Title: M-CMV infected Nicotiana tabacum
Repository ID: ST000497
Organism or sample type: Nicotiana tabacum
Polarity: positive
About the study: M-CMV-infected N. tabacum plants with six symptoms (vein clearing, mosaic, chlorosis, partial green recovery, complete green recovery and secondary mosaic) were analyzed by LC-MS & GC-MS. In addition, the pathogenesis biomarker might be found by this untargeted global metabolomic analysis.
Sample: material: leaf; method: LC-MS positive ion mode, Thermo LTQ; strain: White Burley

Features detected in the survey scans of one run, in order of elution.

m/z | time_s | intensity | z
891.8 | 345 | 1.6e4 | -
754.7 | 345 | 1.6e4 | 1
921.6 | 345 | 1.4e4 | -
883.3 | 345 | 1.4e4 | -
171.2 | 345 | 1.4e4 | -
653.7 | 345 | 1.3e4 | -
952.5 | 345 | 1.3e4 | -
955.9 | 345 | 1.3e4 | -
654.9 | 345 | 1.2e4 | -
160.3 | 345 | 1.2e4 | -
633.8 | 346 | 4.7e4 | -
947.8 | 346 | 4.5e4 | -
634.4 | 346 | 2.7e4 | -
579.7 | 346 | 2.5e4 | -
489.1 | 346 | 2.2e4 | -
838.7 | 346 | 2.0e4 | -
970.7 | 346 | 1.7e4 | -
905.7 | 346 | 1.6e4 | -
660.6 | 346 | 1.5e4 | -
996.7 | 346 | 1.3e4 | -
673.9 | 346 | 1.2e4 | -
852.4 | 346 | 1.1e4 | -
483.5 | 346 | 1.1e4 | -
658.7 | 346 | 1.1e4 | -
741.4 | 346 | 1.1e4 | -
657.7 | 346 | 1.0e4 | -
462.4 | 346 | 1.0e4 | -
948.0 | 346 | 5.7e4 | -
946.9 | 346 | 3.8e4 | -
665.7 | 346 | 2.1e4 | -
681.3 | 346 | 2.0e4 | -
861.9 | 346 | 1.8e4 | -
369.5 | 346 | 1.7e4 | -
759.6 | 346 | 1.4e4 | -
998.1 | 346 | 1.4e4 | -
837.3 | 346 | 1.3e4 | -
661.6 | 346 | 1.3e4 | -
983.8 | 346 | 1.2e4 | -
707.9 | 346 | 1.2e4 | -
994.7 | 346 | 1.1e4 | -
714.5 | 346 | 1.0e4 | -
619.8 | 347 | 5.1e4 | 1
680.7 | 347 | 4.1e4 | -
599.6 | 347 | 3.8e4 | -
797.8 | 347 | 3.8e4 | -
630.7 | 347 | 2.9e4 | 1
865.2 | 347 | 2.3e4 | -
925.8 | 347 | 2.2e4 | 1
950.8 | 347 | 2.2e4 | -
929.1 | 347 | 2.0e4 | -
898.8 | 347 | 1.9e4 | 1
626.5 | 347 | 1.9e4 | -
761.9 | 347 | 1.7e4 | -
945.9 | 347 | 1.6e4 | -
535.9 | 347 | 1.6e4 | -
659.8 | 347 | 1.5e4 | -
802.3 | 347 | 1.2e4 | -
213.2 | 347 | 1.1e4 | -
737.7 | 347 | 1.1e4 | -
954.3 | 347 | 3.2e4 | -
896.8 | 347 | 2.6e4 | -
481.7 | 347 | 2.4e4 | -
631.0 | 347 | 2.1e4 | -
998.8 | 347 | 1.7e4 | 1
580.7 | 347 | 1.2e4 | -
600.9 | 347 | 5.2e4 | -
952.2 | 347 | 2.6e4 | 1
521.7 | 347 | 1.5e4 | -
836.9 | 347 | 1.5e4 | -
807.9 | 347 | 1.3e4 | -
979.9 | 348 | 4.6e4 | 1
798.7 | 348 | 3.9e4 | -
822.6 | 348 | 2.5e4 | -
270.4 | 348 | 1.7e4 | -
968.5 | 348 | 1.6e4 | -
550.6 | 348 | 1.6e4 | -
930.8 | 348 | 1.4e4 | -
165.0 | 348 | 1.4e4 | -
885.1 | 348 | 1.4e4 | -
623.8 | 348 | 1.3e4 | -
672.7 | 348 | 1.3e4 | -
892.0 | 348 | 1.3e4 | -
285.2 | 348 | 1.1e4 | -
228.2 | 348 | 4.3e4 | -
198.2 | 348 | 3.0e4 | -
408.4 | 348 | 2.8e4 | -
583.7 | 348 | 1.8e4 | -
347.6 | 348 | 1.7e4 | -
629.8 | 348 | 1.6e4 | -
624.7 | 348 | 1.6e4 | -
819.8 | 348 | 1.5e4 | 1
202.1 | 348 | 1.5e4 | -
373.7 | 348 | 1.2e4 | -
787.8 | 349 | 4.4e4 | 1
585.5 | 349 | 2.3e4 | -
303.4 | 349 | 2.3e4 | -
309.4 | 349 | 2.1e4 | -
782.7 | 349 | 1.9e4 | -
685.6 | 349 | 1.9e4 | -
325.5 | 349 | 1.6e4 | -
598.5 | 349 | 1.6e4 | -
586.5 | 349 | 1.6e4 | -
965.3 | 349 | 1.4e4 | -
105.1 | 349 | 1.3e4 | -
310.4 | 349 | 1.3e4 | -
149.1 | 349 | 1.0e4 | -
609.6 | 349 | 3.3e4 | -
340.5 | 349 | 3.1e4 | -
879.9 | 349 | 2.9e4 | -
584.6 | 349 | 2.5e4 | -
610.5 | 349 | 2.3e4 | -
849.9 | 349 | 2.1e4 | -
969.8 | 349 | 2.0e4 | 1
866.8 | 349 | 1.8e4 | 1
924.7 | 349 | 1.8e4 | -
598.9 | 349 | 1.7e4 | -
691.4 | 349 | 1.6e4 | -
476.5 | 349 | 1.5e4 | -
104.1 | 349 | 1.3e4 | -
927.9 | 349 | 1.3e4 | -
341.5 | 349 | 1.3e4 | -
847.6 | 349 | 1.2e4 | -
995.8 | 349 | 1.2e4 | -
732.6 | 349 | 1.0e4 | -
524.6 | 350 | 5.0e4 | 1
547.7 | 350 | 2.7e4 | -
832.8 | 350 | 2.4e4 | -
597.7 | 350 | 2.3e4 | -
546.6 | 350 | 2.1e4 | -
825.7 | 350 | 1.5e4 | -
362.5 | 350 | 1.3e4 | -
482.7 | 350 | 1.2e4 | -
496.6 | 350 | 1.1e4 | -
135.1 | 350 | 1.1e4 | -
197.2 | 350 | 9.9e3 | -
504.4 | 350 | 5.3e4 | 1
930.4 | 350 | 3.5e4 | 1
509.7 | 350 | 2.0e4 | -
848.9 | 350 | 2.0e4 | -
931.8 | 350 | 1.9e4 | -
164.2 | 350 | 1.3e4 | -
690.3 | 351 | 2.9e4 | -
360.3 | 351 | 2.7e4 | -
567.5 | 351 | 2.1e4 | -
683.9 | 351 | 1.8e4 | -
977.4 | 351 | 1.6e4 | -
625.5 | 351 | 1.4e4 | -
284.4 | 351 | 1.2e4 | -
857.9 | 351 | 1.0e4 | -
595.5 | 351 | 1.0e4 | 1
918.9 | 351 | 2.2e4 | -
588.7 | 351 | 2.1e4 | 1
975.2 | 351 | 1.9e4 | -
748.9 | 351 | 1.7e4 | 1
855.9 | 351 | 1.6e4 | -
850.7 | 351 | 1.3e4 | -
407.6 | 351 | 1.3e4 | -
409.4 | 351 | 1.2e4 | -
591.8 | 351 | 1.1e4 | -
962.5 | 351 | 1.1e4 | -
839.3 | 351 | 4.6e4 | 1
807.3 | 351 | 2.7e4 | -
244.2 | 351 | 2.6e4 | 1
756.6 | 351 | 1.4e4 | -
605.7 | 351 | 1.3e4 | -
365.5 | 351 | 1.1e4 | -
704.4 | 351 | 9.9e3 | -
490.4 | 352 | 2.9e4 | 1
366.6 | 352 | 2.5e4 | -
495.7 | 352 | 2.0e4 | -
632.4 | 352 | 1.5e4 | -
884.3 | 352 | 1.2e4 | -
587.7 | 352 | 5.3e4 | -
827.7 | 352 | 3.9e4 | -
440.3 | 352 | 3.8e4 | 1
611.6 | 352 | 3.6e4 | -
660.5 | 352 | 3.4e4 | -
925.0 | 352 | 1.9e4 | -
853.6 | 352 | 1.2e4 | 1
892.5 | 352 | 9.9e3 | -
322.5 | 353 | 4.6e4 | 1
86.4 | 353 | 4.4e4 | -
523.7 | 353 | 4.0e4 | -
469.6 | 353 | 2.9e4 | 1
906.9 | 353 | 2.8e4 | -
869.7 | 353 | 2.2e4 | -
901.7 | 353 | 2.2e4 | -
941.2 | 353 | 1.6e4 | -
938.7 | 353 | 1.6e4 | 1
818.0 | 353 | 1.6e4 | -
837.9 | 353 | 1.5e4 | -
637.9 | 353 | 1.4e4 | -
898.1 | 353 | 1.3e4 | -
742.5 | 353 | 1.1e4 | -
920.9 | 353 | 1.0e4 | -
776.0 | 353 | 3.1e4 | -
934.6 | 353 | 1.7e4 | -
361.4 | 353 | 1.5e4 | -
286.8 | 353 | 1.2e4 | -
193.1 | 353 | 1.2e4 | -
367.5 | 354 | 3.9e4 | 1
935.2 | 354 | 3.2e4 | -
362.2 | 354 | 2.9e4 | -
641.9 | 354 | 2.3e4 | -
929.7 | 354 | 1.9e4 | -
642.9 | 354 | 1.7e4 | -
913.8 | 354 | 1.3e4 | 1
978.5 | 354 | 1.1e4 | -
861.3 | 354 | 1.0e4 | -
786.8 | 354 | 4.9e4 | -
917.9 | 354 | 2.5e4 | -
880.9 | 354 | 2.4e4 | -
834.8 | 354 | 2.3e4 | 1
642.4 | 354 | 2.1e4 | -
201.0 | 354 | 1.9e4 | -
539.7 | 354 | 1.7e4 | -
363.2 | 354 | 1.5e4 | -
917.1 | 354 | 1.4e4 | -
538.4 | 354 | 1.3e4 | -
920.6 | 354 | 1.2e4 | -
866.7 | 354 | 1.2e4 | -
521.6 | 354 | 1.2e4 | -
962.9 | 354 | 1.0e4 | -
289.3 | 354 | 1.0e4 | -
471.6 | 355 | 2.3e4 | 1
636.5 | 355 | 1.9e4 | -
638.5 | 355 | 1.6e4 | -
852.8 | 355 | 1.5e4 | -
856.3 | 355 | 1.2e4 | -
427.5 | 355 | 1.1e4 | -
760.5 | 355 | 1.0e4 | -
516.5 | 355 | 1.0e4 | -
646.3 | 355 | 3.0e4 | 1
833.9 | 355 | 2.4e4 | -
544.4 | 355 | 2.3e4 | 1
431.7 | 355 | 2.0e4 | -
921.9 | 355 | 1.7e4 | -
641.6 | 355 | 1.7e4 | -
879.0 | 355 | 1.6e4 | -
90.1 | 355 | 1.3e4 | -
929.3 | 355 | 1.0e4 | -
550.8 | 355 | 5.7e4 | -
567.7 | 355 | 5.5e4 | -
598.8 | 355 | 4.9e4 | -
549.7 | 355 | 2.0e4 | -
627.5 | 355 | 1.2e4 | -
432.4 | 356 | 3.9e4 | -
675.6 | 356 | 2.2e4 | -
581.3 | 356 | 1.7e4 | -
969.0 | 356 | 1.5e4 | -
631.4 | 356 | 1.3e4 | -
846.0 | 356 | 1.2e4 | 1
831.7 | 356 | 1.2e4 | -
566.8 | 356 | 1.1e4 | -
621.5 | 356 | 4.0e4 | 1
567.3 | 356 | 3.9e4 | -
437.6 | 356 | 3.5e4 | 1
643.6 | 356 | 3.2e4 | 1
639.5 | 356 | 3.1e4 | 1
227.1 | 356 | 2.4e4 | -
554.6 | 356 | 1.1e4 | -
932.9 | 357 | 1.4e4 | -
160.3 | 357 | 1.3e4 | -
893.0 | 357 | 1.2e4 | -
903.8 | 357 | 5.7e4 | 1
455.5 | 357 | 3.5e4 | -
967.9 | 357 | 2.5e4 | -
862.8 | 357 | 2.3e4 | -
843.7 | 357 | 1.9e4 | -
879.7 | 357 | 1.9e4 | 1
919.8 | 357 | 1.7e4 | -
876.7 | 357 | 1.7e4 | -
209.3 | 357 | 1.6e4 | -
645.8 | 357 | 1.6e4 | -
925.7 | 357 | 1.6e4 | -
311.4 | 357 | 1.5e4 | -
122.3 | 357 | 1.5e4 | -
883.5 | 357 | 1.5e4 | -
759.9 | 357 | 1.4e4 | -
836.7 | 357 | 1.4e4 | -
676.8 | 357 | 1.3e4 | -
767.8 | 357 | 1.3e4 | -
890.0 | 357 | 1.3e4 | -
724.1 | 357 | 1.2e4 | -
312.4 | 357 | 1.1e4 | -
670.4 | 357 | 1.1e4 | -
187.2 | 357 | 1.1e4 | -
845.3 | 357 | 1.1e4 | -
313.4 | 357 | 1.1e4 | -
953.6 | 357 | 1.0e4 | -
449.6 | 357 | 1.0e4 | -
633.7 | 357 | 1.0e4 | -
971.9 | 357 | 1.0e4 | -
597.5 | 357 | 1.0e4 | -
602.5 | 357 | 1.0e4 | -
808.7 | 358 | 5.4e4 | 1
817.8 | 358 | 3.6e4 | 1
159.0 | 358 | 3.5e4 | -
975.9 | 358 | 2.6e4 | 1
902.8 | 358 | 1.9e4 | -
855.6 | 358 | 1.4e4 | -
623.6 | 358 | 1.4e4 | -
754.0 | 358 | 1.2e4 | -
101.1 | 358 | 1.2e4 | -
823.2 | 358 | 1.1e4 | -
844.3 | 358 | 1.1e4 | -
151.1 | 358 | 1.1e4 | -
978.9 | 358 | 1.1e4 | -
807.6 | 358 | 5.7e4 | -
306.4 | 358 | 5.5e4 | 1
784.7 | 358 | 4.9e4 | -
806.7 | 358 | 4.6e4 | -
359.4 | 358 | 4.6e4 | -
660.6 | 358 | 4.2e4 | 1
664.7 | 358 | 4.1e4 | -
666.8 | 358 | 3.8e4 | -
789.9 | 358 | 3.8e4 | -
674.7 | 358 | 3.7e4 | -
864.8 | 358 | 3.5e4 | -
667.7 | 358 | 3.4e4 | 1
665.7 | 358 | 3.3e4 | -
679.9 | 358 | 3.2e4 | -
680.8 | 358 | 3.2e4 | 1
369.3 | 358 | 2.8e4 | -
867.5 | 358 | 2.3e4 | -
659.7 | 358 | 2.3e4 | -
770.6 | 358 | 2.2e4 | -
703.7 | 358 | 2.0e4 | -
783.7 | 358 | 2.0e4 | -
782.6 | 358 | 1.8e4 | -
726.6 | 358 | 1.8e4 | 1
673.7 | 358 | 1.8e4 | -
891.9 | 358 | 1.6e4 | -
933.4 | 358 | 1.4e4 | -
685.6 | 358 | 1.4e4 | -
744.7 | 358 | 1.3e4 | -
591.5 | 358 | 1.3e4 | -
877.1 | 358 | 1.3e4 | -
929.9 | 358 | 1.3e4 | -
932.4 | 358 | 1.2e4 | -
105.0 | 358 | 1.2e4 | -
951.9 | 358 | 1.2e4 | -
765.6 | 358 | 1.2e4 | -
548.6 | 358 | 1.1e4 | -
671.6 | 358 | 1.1e4 | -
682.8 | 358 | 1.0e4 | -
719.8 | 358 | 1.0e4 | -
573.4 | 358 | 1.0e4 | -
385.6 | 358 | 1.0e4 | -
865.2 | 358 | 4.7e4 | -
790.9 | 358 | 3.2e4 | -
796.6 | 358 | 2.4e4 | -
579.7 | 358 | 1.8e4 | -
882.7 | 358 | 1.8e4 | -
688.0 | 358 | 1.7e4 | -
955.7 | 358 | 1.6e4 | -
370.3 | 358 | 1.4e4 | -
192.3 | 358 | 1.2e4 | -
922.8 | 358 | 1.2e4 | -
580.7 | 358 | 1.2e4 | -
738.7 | 358 | 1.1e4 | -
303.5 | 358 | 1.0e4 | -
611.3 | 359 | 1.5e4 | -
965.9 | 359 | 1.3e4 | -
758.7 | 359 | 1.1e4 | -
689.8 | 359 | 2.8e4 | -
698.9 | 359 | 1.1e4 | -
413.5 | 360 | 4.4e4 | 1
803.1 | 360 | 2.6e4 | -
310.5 | 360 | 1.4e4 | -
595.7 | 361 | 2.2e4 | 1
757.7 | 361 | 1.6e4 | -
335.5 | 361 | 1.5e4 | -
773.5 | 361 | 3.6e4 | -
954.0 | 361 | 1.4e4 | -
528.5 | 361 | 1.2e4 | -
696.7 | 361 | 5.6e4 | 1
865.6 | 361 | 2.9e4 | -
371.3 | 361 | 2.7e4 | 1
693.7 | 361 | 2.3e4 | -
682.8 | 361 | 1.4e4 | -
844.8 | 361 | 1.1e4 | -
388.0 | 362 | 4.8e4 | -
518.3 | 362 | 1.5e4 | -
779.6 | 362 | 1.3e4 | -
893.5 | 362 | 1.2e4 | -
209.2 | 362 | 1.1e4 | -
864.7 | 362 | 3.1e4 | -
765.3 | 362 | 1.8e4 | -
850.5 | 362 | 1.5e4 | -
829.2 | 362 | 1.4e4 | -
568.1 | 362 | 1.1e4 | -
461.4 | 362 | 1.1e4 | -
449.3 | 363 | 4.1e4 | 1
591.5 | 363 | 3.1e4 | 1
658.5 | 363 | 3.1e4 | -
443.4 | 363 | 3.1e4 | 1
771.0 | 363 | 2.6e4 | -
774.6 | 363 | 2.5e4 | -
200.2 | 363 | 1.7e4 | -
